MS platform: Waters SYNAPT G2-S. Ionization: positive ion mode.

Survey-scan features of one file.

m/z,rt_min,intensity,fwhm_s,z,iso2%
163.075,3.95,2.4e3,20,-,-
421.111,3.95,1.9e3,25,-,-
261.148,3.95,1.8e3,57,-,-
219.101,3.95,1.8e3,33,-,-
175.074,3.95,1.7e3,28,-,-
187.148,3.95,1.1e3,110,-,-
331.091,3.95,7.0e2,37,-,-
231.136,4.03,4.1e3,17,-,-
475.212,4.03,1.3e3,15,-,-
325.198,4.03,6.8e2,45,-,-
297.130,4.09,3.9e3,21,-,-
173.132,4.09,3.1e3,20,-,-
421.146,4.09,1.9e3,24,-,-
305.174,4.09,4.9e2,28,-,-
141.984,4.09,4.5e2,37,-,-
272.156,4.17,4.3e3,20,-,-
489.193,4.17,3.8e3,24,-,-
487.150,4.17,3.3e3,32,-,-
335.146,4.17,2.8e3,28,-,-
255.158,4.17,2.6e3,25,-,-
293.105,4.17,1.9e3,17,-,-
199.111,4.17,1.8e3,20,-,-
157.101,4.17,1.6e3,21,-,-
133.064,4.17,1.6e3,20,-,-
153.091,4.17,1.3e3,13,-,-
129.070,4.17,1.2e3,41,-,-
298.049,4.17,1.1e3,32,-,-
367.208,4.17,8.2e2,44,-,-
262.150,4.17,6.1e2,45,-,-
140.068,4.23,3.9e3,32,-,-
523.252,4.23,3.5e3,28,1,-
319.150,4.23,3.4e3,17,-,-
235.093,4.23,3.1e3,20,-,-
423.125,4.23,2.8e3,35,-,-
317.134,4.23,2.7e3,41,-,-
207.138,4.23,2.3e3,20,-,-
515.211,4.23,1.8e3,33,-,-
182.058,4.23,1.8e3,28,-,-
421.182,4.23,1.8e3,25,-,-
257.136,4.23,1.7e3,17,-,-
318.226,4.23,1.3e3,24,-,-
292.123,4.23,1.1e3,32,-,-
563.244,4.23,7.4e2,20,-,-
427.227,4.23,5.4e2,37,-,-
195.100,4.31,2.1e3,17,-,-
281.069,4.31,1.9e3,28,-,-
372.146,4.31,1.8e3,20,-,-
363.214,4.31,1.6e3,28,-,-
473.169,4.31,8.1e2,60,-,-
465.135,4.31,7.9e2,85,-,-
497.197,4.31,7.1e2,61,-,-
305.099,4.37,3.7e3,28,-,-
409.146,4.37,3.0e3,60,1,-
219.101,4.37,2.2e3,15,-,-
499.213,4.37,2.1e3,25,-,-
467.152,4.37,8.8e2,28,-,-
193.053,4.37,7.7e2,48,-,-
237.110,4.43,3.7e3,20,-,-
283.086,4.43,3.4e3,32,-,-
289.102,4.43,1.9e3,32,-,-
505.237,4.43,1.6e3,32,-,-
271.205,4.43,1.6e3,40,-,-
253.194,4.43,1.4e3,41,-,-
181.122,4.43,1.3e3,122,-,-
341.157,4.43,1.1e3,48,-,-
445.166,4.43,4.9e2,28,-,-
349.162,4.43,4.0e2,68,-,-
107.085,4.51,4.4e3,20,-,-
265.142,4.51,4.0e3,20,-,-
467.188,4.51,2.3e3,20,-,-
323.145,4.51,2.2e3,17,-,-
233.152,4.51,2.0e3,25,-,-
283.153,4.51,1.8e3,17,-,-
153.127,4.51,1.7e3,36,-,-
193.158,4.51,1.3e3,17,-,-
299.182,4.51,1.1e3,53,-,-
329.158,4.51,9.8e2,21,-,-
171.149,4.51,6.6e2,121,-,-
115.040,4.51,4.5e2,40,-,-
207.111,4.51,3.9e2,32,-,-
235.169,4.56,3.6e3,25,1,-
221.078,4.56,3.5e3,24,-,-
211.132,4.56,3.1e3,25,-,-
372.237,4.56,3.0e3,17,-,-
460.101,4.56,2.5e3,12,-,-
165.127,4.56,2.4e3,17,-,-
157.101,4.56,1.9e3,17,-,-
301.161,4.56,1.6e3,17,-,-
293.172,4.56,1.2e3,17,-,-
385.182,4.56,1.1e3,65,-,-
217.159,4.56,9.4e2,53,-,-
301.074,4.56,9.1e2,166,-,-
435.124,4.56,8.7e2,28,-,-
318.137,4.56,7.1e2,32,-,-
139.075,4.56,6.0e2,32,-,-
285.127,4.56,3.3e2,36,-,-
273.109,4.64,4.4e3,28,-,-
137.060,4.64,4.2e3,21,-,-
215.106,4.64,2.3e3,28,-,-
189.091,4.64,1.9e3,21,-,-
